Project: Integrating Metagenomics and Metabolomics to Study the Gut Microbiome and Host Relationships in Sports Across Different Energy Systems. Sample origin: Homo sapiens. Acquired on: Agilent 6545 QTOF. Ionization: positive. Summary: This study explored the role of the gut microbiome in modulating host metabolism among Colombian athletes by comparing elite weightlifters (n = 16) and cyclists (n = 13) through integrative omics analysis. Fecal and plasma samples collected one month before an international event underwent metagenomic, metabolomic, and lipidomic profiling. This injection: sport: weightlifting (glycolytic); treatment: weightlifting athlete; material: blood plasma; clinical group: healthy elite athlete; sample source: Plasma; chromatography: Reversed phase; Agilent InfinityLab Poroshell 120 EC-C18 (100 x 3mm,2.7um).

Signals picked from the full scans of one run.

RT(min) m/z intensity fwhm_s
15.14 339.164 7.6e3 4
15.14 846.536 7.2e3 38
15.14 263.237 7.0e3 5
15.14 746.570 5.1e3 19
15.14 802.537 4.9e3 8
15.14 337.202 4.3e3 7
15.14 822.634 4.2e3 40
15.14 133.101 2.7e3 7
15.14 814.571 2.7e3 35
15.14 778.576 2.6e3 25
15.14 431.353 2.4e3 9
15.14 826.559 2.1e3 8
15.14 721.553 1.7e3 12
15.14 207.175 1.7e3 15
15.14 716.520 1.7e3 10
15.14 779.606 1.6e3 37
15.14 905.425 1.6e3 33
15.16 754.572 5.3e3 47
15.16 798.630 3.7e3 12
15.16 463.340 3.3e3 11
15.16 706.539 3.3e3 76
15.16 798.597 3.3e3 13
15.16 239.149 3.0e3 11
15.16 844.571 2.6e3 13
15.16 816.640 2.3e3 30
15.16 753.584 2.1e3 16
15.16 802.583 1.7e3 14
15.16 739.572 1.5e3 15
15.16 102.091 1.5e3 7
15.16 774.662 1.3e3 5
15.18 452.395 4.9e3 13
15.18 347.280 4.4e3 4
15.18 844.582 2.5e3 10
15.18 748.610 2.0e3 23
15.18 253.253 1.9e3 19
15.18 767.482 1.7e3 11
15.18 846.583 1.6e3 8
15.18 855.578 1.4e3 9
15.19 380.251 2.6e3 30
15.19 352.340 1.9e3 33
15.19 628.376 1.4e3 11
15.21 717.591 7.7e3 75
15.21 775.601 3.0e3 59
15.21 184.111 2.5e3 21
15.21 886.518 2.3e3 12
15.21 848.649 2.1e3 50
15.21 283.175 1.9e3 8
15.21 842.459 1.8e3 22
15.21 800.579 1.7e3 23
15.21 615.460 1.6e3 7
15.21 850.670 1.5e3 8
15.23 700.524 2.1e3 32
15.23 151.097 1.9e3 11
15.23 372.244 1.8e3 18
15.23 777.568 1.8e3 12
15.23 826.581 1.4e3 13
15.24 496.422 8.1e3 12
15.24 522.423 1.5e3 9
15.26 799.668 3.8e3 44
15.26 508.457 3.5e3 13
15.26 785.490 3.0e3 25
15.26 841.458 2.7e3 39
15.26 805.620 2.5e3 63
15.26 224.128 2.2e3 35
15.26 656.496 1.4e3 8
15.26 858.496 1.3e3 8
15.28 672.530 4.1e3 8
15.28 371.245 3.7e3 26
15.28 343.286 3.1e3 36
15.28 747.575 3.0e3 27
15.28 944.454 2.0e3 57
15.28 59.931 1.5e3 12
15.28 594.486 1.4e3 29
15.29 195.123 3.2e3 12
15.29 539.431 2.2e3 5
15.29 403.359 2.1e3 7
15.29 464.431 2.1e3 16
15.29 773.043 1.9e3 34
15.29 801.681 1.6e3 16
15.29 822.491 1.4e3 8
15.31 535.397 8.3e3 4
15.31 600.484 5.8e3 8
15.31 447.405 2.4e3 17
15.31 420.320 1.9e3 12
15.31 680.484 1.3e3 12
15.32 628.501 7.5e3 5
15.32 805.502 5.0e3 36
15.32 455.375 3.9e3 5
15.32 299.259 3.0e3 6
15.32 403.378 2.7e3 14
15.32 62.929 2.6e3 108
15.32 767.534 2.5e3 12
15.32 741.599 1.7e3 9
15.32 256.264 1.7e3 8
15.32 391.344 1.6e3 8
15.32 612.468 1.5e3 6
15.32 776.606 1.5e3 12
15.32 846.632 1.5e3 11
15.34 264.269 6.6e3 33
15.34 509.382 6.5e3 4
15.34 822.601 6.3e3 96
15.34 732.034 3.3e3 25
15.34 803.499 2.9e3 59
15.34 469.390 2.7e3 11
15.34 825.622 2.3e3 10
15.34 791.626 2.0e3 49
15.34 788.722 1.8e3 17
15.34 716.523 1.5e3 10
15.34 865.480 1.3e3 11
15.36 834.489 1.5e3 18
15.36 795.522 1.4e3 14
15.36 96.938 1.3e3 11
15.37 584.474 6.5e3 6
15.37 771.029 2.1e3 41
15.37 888.485 1.8e3 12
15.37 818.563 1.6e3 11
15.37 343.787 1.5e3 14
15.37 587.456 1.5e3 19
15.37 878.699 1.4e3 7
15.39 125.000 7.4e3 59
15.39 381.206 4.0e3 4
15.39 733.036 1.7e3 21
15.39 736.573 1.5e3 16
15.39 230.248 1.4e3 9
15.39 801.612 1.4e3 10
15.39 503.379 1.4e3 7
15.41 184.099 5.2e3 97
15.41 929.482 4.3e3 44
15.41 496.341 1.8e3 42
15.41 731.031 1.7e3 16
15.41 767.476 1.6e3 6
15.41 906.426 1.3e3 12
15.41 832.235 1.2e3 5
15.42 540.447 7.1e3 6
15.42 724.597 2.2e3 11
15.42 283.263 1.7e3 11
15.42 755.603 1.6e3 27
15.44 910.502 2.1e3 27
15.44 882.498 2.0e3 7
15.44 800.535 1.8e3 6
15.44 825.040 1.4e3 10
15.46 496.422 8.1e3 5
15.46 185.077 4.8e3 48
15.46 823.470 4.4e3 25
15.46 262.253 4.4e3 21
15.46 813.742 1.6e3 10
15.46 98.971 1.3e3 24
15.47 798.620 4.1e3 25
15.47 824.611 2.9e3 65
15.47 104.107 2.7e3 34
15.47 739.568 2.1e3 11
15.47 477.394 1.8e3 6
15.47 800.581 1.7e3 23
15.47 850.677 1.7e3 11
15.47 850.613 1.6e3 31
15.47 873.550 1.4e3 7
15.47 945.456 1.3e3 15
15.49 452.396 6.7e3 6
15.49 739.517 5.4e3 29
15.49 535.398 5.0e3 6
15.49 789.674 2.1e3 12
15.49 826.567 1.8e3 8
15.49 758.022 1.3e3 7
15.51 372.103 7.1e3 5
15.51 928.479 5.9e3 52
15.51 281.052 4.4e3 5
15.51 718.534 3.1e3 102
15.51 435.369 3.0e3 5
15.51 826.558 2.5e3 53
15.51 824.507 2.0e3 10
15.51 839.441 1.5e3 6
15.51 856.633 1.4e3 11
15.51 898.465 1.2e3 8
15.52 223.064 8.4e3 4
15.52 391.343 6.5e3 5
15.52 355.070 6.5e3 6
15.52 347.317 5.5e3 6
15.52 373.100 4.3e3 8
15.52 554.177 4.0e3 8
15.52 408.369 3.0e3 4
15.52 815.694 2.9e3 193
15.52 356.071 2.7e3 7
15.52 791.619 1.6e3 7
15.54 539.431 5.4e3 5
15.54 538.425 4.1e3 10
15.54 775.567 2.4e3 19
15.54 753.561 2.2e3 9
15.54 755.572 1.9e3 13
15.54 855.586 1.2e3 8
15.56 718.580 5.3e3 137
15.56 468.421 5.0e3 8
15.56 77.039 2.6e3 11
15.56 888.514 2.1e3 36
15.56 772.693 1.5e3 15
15.57 503.258 4.2e3 3
15.57 823.606 3.7e3 52
15.57 890.499 1.4e3 5
15.59 782.021 2.0e3 20
15.59 748.598 1.7e3 11
15.59 732.683 1.6e3 5
15.59 771.526 1.6e3 11
15.59 813.556 1.5e3 10
15.61 355.070 6.4e3 4
15.61 223.064 6.2e3 4
15.61 405.372 4.8e3 4
15.61 476.320 2.4e3 12
15.61 812.034 2.1e3 9
15.61 501.394 1.8e3 12
15.61 628.513 1.7e3 14
15.61 536.166 1.6e3 30
15.61 680.482 1.5e3 6
15.61 846.629 1.4e3 7
15.61 863.502 1.4e3 20
15.61 777.581 1.4e3 12
15.61 818.663 1.3e3 4
15.62 499.401 2.5e3 8
15.62 785.490 2.5e3 15
15.62 734.615 2.5e3 24
15.62 121.028 1.8e3 12
15.62 105.070 1.5e3 16
15.62 874.557 1.5e3 13
15.64 521.421 8.6e3 13
15.64 844.580 2.4e3 15
15.64 562.421 2.2e3 9
15.64 547.403 2.0e3 42
15.64 809.492 1.9e3 8
15.64 931.494 1.7e3 11
15.64 283.263 1.5e3 9
15.64 835.532 1.4e3 7
15.64 410.349 1.3e3 17
15.64 775.638 1.3e3 8
15.65 774.625 3.0e3 7
15.65 608.466 2.3e3 22
15.65 753.577 2.3e3 21
15.65 593.475 1.9e3 8
15.65 897.459 1.6e3 14
15.65 825.616 1.5e3 16
15.65 151.096 1.3e3 8
15.67 798.599 4.0e3 15
15.67 767.538 3.2e3 10
15.67 833.637 2.4e3 9
15.67 721.557 1.8e3 30
15.67 791.629 1.6e3 12
15.67 628.374 1.4e3 8
15.69 537.413 3.6e3 4
15.69 550.629 2.5e3 60
15.69 770.522 2.2e3 8
15.69 741.581 2.2e3 10
15.69 664.460 1.9e3 27
15.69 736.575 1.8e3 16
15.69 533.456 1.7e3 8
15.69 801.486 1.7e3 28
15.69 788.735 1.5e3 17
15.69 751.548 1.4e3 7
15.69 776.616 1.4e3 8
15.70 888.484 1.7e3 8
15.70 393.322 1.5e3 23
15.70 864.511 1.4e3 6
15.70 772.037 1.3e3 7
15.72 80.940 2.7e3 138
15.72 565.443 2.0e3 9
15.72 948.471 1.7e3 7
15.72 887.515 1.7e3 41
15.72 256.300 1.4e3 15
15.74 430.384 5.6e3 31
15.74 794.725 1.7e3 5
15.74 578.488 1.5e3 4
15.75 429.374 2.5e3 35
15.75 884.506 2.2e3 32
15.75 535.474 2.2e3 11
15.75 517.462 1.6e3 7
15.75 441.298 1.6e3 14
15.75 293.175 1.6e3 7
15.75 960.420 1.4e3 14
15.75 82.938 1.3e3 11
15.75 149.046 1.3e3 13
15.77 564.439 6.0e3 10
15.77 431.388 2.6e3 38
15.77 563.428 2.1e3 6
15.77 755.581 1.8e3 17
15.77 864.492 1.5e3 16
15.77 117.091 1.4e3 14
15.79 619.491 5.5e3 15
15.79 862.499 2.6e3 51
15.79 399.251 2.0e3 15
15.79 119.086 1.8e3 42
15.79 865.523 1.5e3 11
15.80 773.657 2.7e3 15
15.80 758.372 1.8e3 8
15.80 801.624 1.4e3 9
15.80 587.455 1.4e3 17
15.80 309.279 1.4e3 8
15.80 744.700 1.3e3 12
15.82 451.378 7.7e3 4
15.82 405.374 4.2e3 5
15.82 291.233 3.9e3 7
15.82 848.612 1.7e3 17
15.82 133.101 1.7e3 9
15.82 579.497 1.3e3 6
15.84 379.285 4.9e3 5
15.84 722.557 2.0e3 12
15.84 878.483 1.8e3 12
15.84 352.341 1.7e3 8
15.84 716.521 1.7e3 17
15.84 855.584 1.6e3 15
15.85 735.573 4.8e3 141
15.85 391.358 3.7e3 12
15.85 700.573 2.3e3 13
15.85 738.541 2.2e3 14
15.85 766.655 1.7e3 9
15.85 195.123 1.3e3 9
15.87 114.092 7.2e3 10
15.87 212.201 7.0e3 9
15.87 226.217 6.7e3 9
15.87 198.186 6.5e3 9
15.87 184.170 5.5e3 9
15.87 799.668 5.0e3 108
15.87 135.117 5.0e3 10
15.87 296.296 4.2e3 9
15.87 429.406 4.1e3 3
15.87 767.690 4.0e3 10
15.87 111.117 3.4e3 12
15.87 139.112 3.2e3 23
15.87 720.588 2.3e3 113
15.87 83.086 2.2e3 12
15.87 769.661 2.1e3 10
15.87 899.497 1.8e3 50
15.87 748.611 1.7e3 23
15.87 769.694 1.3e3 6
15.89 100.076 3.8e3 9
15.89 59.049 3.5e3 106
15.89 81.070 2.1e3 8
15.89 177.164 1.5e3 7
15.90 395.221 6.8e3 4
15.90 838.632 6.8e3 160
15.90 823.603 3.5e3 34
15.90 1070.730 3.0e3 4
15.90 577.389 2.9e3 6
15.90 779.542 2.7e3 6
15.90 840.639 2.2e3 107
15.90 844.614 2.1e3 10
15.90 163.148 2.0e3 17
15.90 829.686 2.0e3 7
15.90 847.542 2.0e3 8
15.90 872.553 1.9e3 67
15.90 754.612 1.5e3 7
15.90 756.673 1.3e3 10
15.92 313.168 8.4e3 5
15.92 354.194 7.3e3 5
15.92 798.614 4.3e3 13
15.92 814.570 4.1e3 6
15.92 767.538 4.1e3 10
15.92 823.639 2.9e3 79
15.92 778.578 2.6e3 36
15.92 816.643 2.5e3 25
15.92 55.055 2.4e3 14
15.92 764.596 2.2e3 20
15.92 948.478 1.8e3 12
15.92 628.376 1.4e3 6
15.92 137.132 1.4e3 5
15.94 303.305 7.2e3 9
15.94 128.107 6.7e3 9
15.94 282.280 6.7e3 9
15.94 789.668 6.4e3 10
15.94 142.123 6.3e3 9
15.94 97.101 5.8e3 9
15.94 240.233 5.6e3 9
15.94 268.264 5.1e3 9
15.94 360.362 4.7e3 15
15.94 423.308 4.6e3 11
15.94 565.405 3.3e3 10
15.94 107.086 2.3e3 27
15.94 153.128 2.3e3 5
15.94 424.304 2.2e3 7
15.94 791.615 2.1e3 9
15.94 827.488 1.6e3 9
15.94 352.339 1.5e3 13
15.95 156.138 6.3e3 10
15.95 254.248 6.2e3 9
15.95 170.154 6.2e3 10
15.95 69.070 5.3e3 11
15.95 121.101 4.4e3 19
15.95 57.070 3.8e3 22
15.95 149.133 2.6e3 26
15.95 177.112 2.3e3 100
15.95 184.111 2.1e3 36
15.95 85.101 2.0e3 18
15.95 125.096 2.0e3 7
15.95 203.144 1.7e3 5
15.95 167.143 1.7e3 10
15.95 888.518 1.7e3 15
15.97 95.086 3.1e3 35
15.97 822.486 2.5e3 8
15.97 706.539 1.8e3 9
15.98 540.500 7.3e3 5
15.98 123.117 2.7e3 26
15.98 133.101 2.2e3 24
15.98 332.351 1.5e3 6
16.00 860.500 6.3e3 55
16.00 557.457 6.2e3 4
